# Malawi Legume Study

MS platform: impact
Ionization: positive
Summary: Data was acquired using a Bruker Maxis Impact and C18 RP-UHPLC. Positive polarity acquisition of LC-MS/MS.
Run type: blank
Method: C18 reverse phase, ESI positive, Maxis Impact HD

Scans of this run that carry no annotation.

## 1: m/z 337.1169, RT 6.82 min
No. mz height
1 123.117 6001
2 136.936 6001
3 157.000 8287
4 189.006 5715
5 206.972 5715
6 235.857 10000
7 244.031 8005
8 270.130 6575
9 327.848 7717
10 335.276 7428

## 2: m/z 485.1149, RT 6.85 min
No. mz height
1 140.993 746
2 155.012 656
3 184.076 701
4 314.270 1177
5 341.310 1697
6 342.321 724
7 445.263 724
8 482.329 950
9 483.318 973
10 485.114 10000

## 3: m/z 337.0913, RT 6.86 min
No. mz height
1 161.041 10000
2 209.135 6314
3 221.234 7892
4 237.241 6843
5 249.279 6578
6 268.966 5789
7 278.873 5000
8 315.221 5265
9 317.083 6578
10 335.260 5265

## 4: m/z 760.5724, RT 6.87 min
No. mz height
1 137.138 1246
2 184.074 10000
3 185.077 1750
4 421.211 909
5 580.322 943
6 713.543 1077
7 757.531 1346
8 758.502 1313
9 758.576 1818
10 760.578 3872

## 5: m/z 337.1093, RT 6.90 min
No. mz height
1 90.978 8946
2 138.993 5527
3 175.150 7368
4 180.036 7630
5 181.083 6576
6 291.111 6051
7 301.959 5789
8 304.306 10000
9 316.829 8422
10 320.129 7892

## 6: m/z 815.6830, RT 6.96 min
No. mz height
1 125.004 825
2 184.076 10000
3 185.082 1562
4 264.277 712
5 285.139 537
6 534.532 525
7 552.535 825
8 553.536 775
9 561.554 500
10 813.678 950

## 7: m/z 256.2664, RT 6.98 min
No. mz height
1 80.949 434
2 95.085 597
3 135.092 488
4 139.136 651
5 160.119 470
6 206.034 524
7 213.998 452
8 221.149 524
9 243.149 506
10 256.265 10000

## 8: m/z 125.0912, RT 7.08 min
No. mz height
1 84.962 10000
2 97.075 1259
3 114.076 1539
4 115.965 1259
5 116.975 1888

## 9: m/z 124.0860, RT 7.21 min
No. mz height
1 90.950 598
2 105.032 529
3 107.050 552
4 124.090 10000

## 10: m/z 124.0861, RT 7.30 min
No. mz height
1 123.076 753
2 123.095 2181
3 124.090 10000

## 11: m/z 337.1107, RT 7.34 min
No. mz height
1 95.051 2402
2 184.073 2692
3 200.897 2402
4 205.031 3844
5 222.981 2980
6 298.053 3460
7 318.765 2692
8 321.775 10000
9 324.213 2884
10 335.256 4612

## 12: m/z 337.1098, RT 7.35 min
No. mz height
1 80.948 7572
2 90.979 8784
3 99.120 7572
4 109.105 6664
5 175.000 8178
6 175.138 7875
7 209.117 8784
8 242.010 10000
9 278.924 7269
10 335.216 7269

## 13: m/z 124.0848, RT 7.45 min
No. mz height
1 83.062 578
2 124.088 10000

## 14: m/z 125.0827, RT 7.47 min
No. mz height
1 83.061 1875
2 84.046 1312
3 114.962 1438
4 115.968 1125
5 116.973 2688
6 125.085 10000

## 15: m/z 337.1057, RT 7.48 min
No. mz height
1 167.148 368
2 198.188 353
3 211.243 530
4 264.953 353
5 270.973 412
6 321.325 707
7 331.222 972
8 335.195 368
9 335.223 854
10 337.105 10000

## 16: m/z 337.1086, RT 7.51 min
No. mz height
1 95.087 443
2 209.070 359
3 212.840 781
4 218.867 759
5 232.894 422
6 278.919 422
7 332.998 401
8 335.069 380
9 335.140 443
10 337.108 10000

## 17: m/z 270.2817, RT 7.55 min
No. mz height
1 85.105 682
2 155.146 682
3 172.095 551
4 195.175 630
5 207.137 630
6 253.211 761
7 264.958 499
8 270.282 10000

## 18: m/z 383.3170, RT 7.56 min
No. mz height
1 84.002 718
2 125.133 958
3 184.075 1198
4 190.961 629
5 313.208 539
6 314.210 778
7 366.314 509
8 367.238 659
9 381.360 659
10 383.319 10000

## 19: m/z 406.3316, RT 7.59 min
No. mz height
1 123.085 898
2 151.098 898
3 184.076 1517
4 239.055 929
5 264.270 1703
6 320.102 1146
7 356.292 805
8 360.321 2756
9 361.339 805
10 406.330 10000

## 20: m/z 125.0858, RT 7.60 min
No. mz height
1 113.860 2001
2 117.958 2667
3 125.087 10000

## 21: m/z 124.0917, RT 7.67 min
No. mz height
1 116.963 419
2 124.089 10000

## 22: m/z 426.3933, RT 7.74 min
No. mz height
1 138.130 2274
2 184.084 1309
3 184.132 2898
4 240.271 1558
5 242.289 1682
6 380.384 1558
7 385.243 1309
8 408.324 1152
9 408.387 10000
10 409.384 5078

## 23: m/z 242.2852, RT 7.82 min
No. mz height
1 85.107 7844
2 90.979 5096
3 111.117 10000
4 129.078 3529
5 176.989 4313
6 205.089 4901
7 239.736 4313

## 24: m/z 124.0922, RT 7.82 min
No. mz height
1 82.060 493
2 83.061 823
3 124.089 10000

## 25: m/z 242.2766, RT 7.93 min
No. mz height
1 117.974 10000
2 159.121 8710
3 179.148 8062
4 224.176 6772
5 235.857 7421

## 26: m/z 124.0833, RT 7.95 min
No. mz height
1 97.076 3099
2 107.062 3662
3 116.976 10000

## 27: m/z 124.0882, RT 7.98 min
No. mz height
1 83.063 374
2 97.030 296
3 115.964 209
4 116.972 139
5 124.089 10000

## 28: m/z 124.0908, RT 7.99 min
No. mz height
1 82.068 207
2 83.063 875
3 115.966 424
4 116.970 244
5 124.089 10000

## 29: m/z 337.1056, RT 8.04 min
No. mz height
1 80.949 461
2 151.055 442
3 179.080 769
4 218.042 385
5 218.153 442
6 280.138 635
7 299.130 461
8 301.104 404
9 335.140 385
10 337.108 10000

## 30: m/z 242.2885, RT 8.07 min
No. mz height
1 112.999 623
2 149.062 1157
3 184.890 1365
4 207.143 682
5 208.020 831
6 215.885 653
7 216.176 653
8 235.866 682
9 239.855 1187
10 242.286 10000
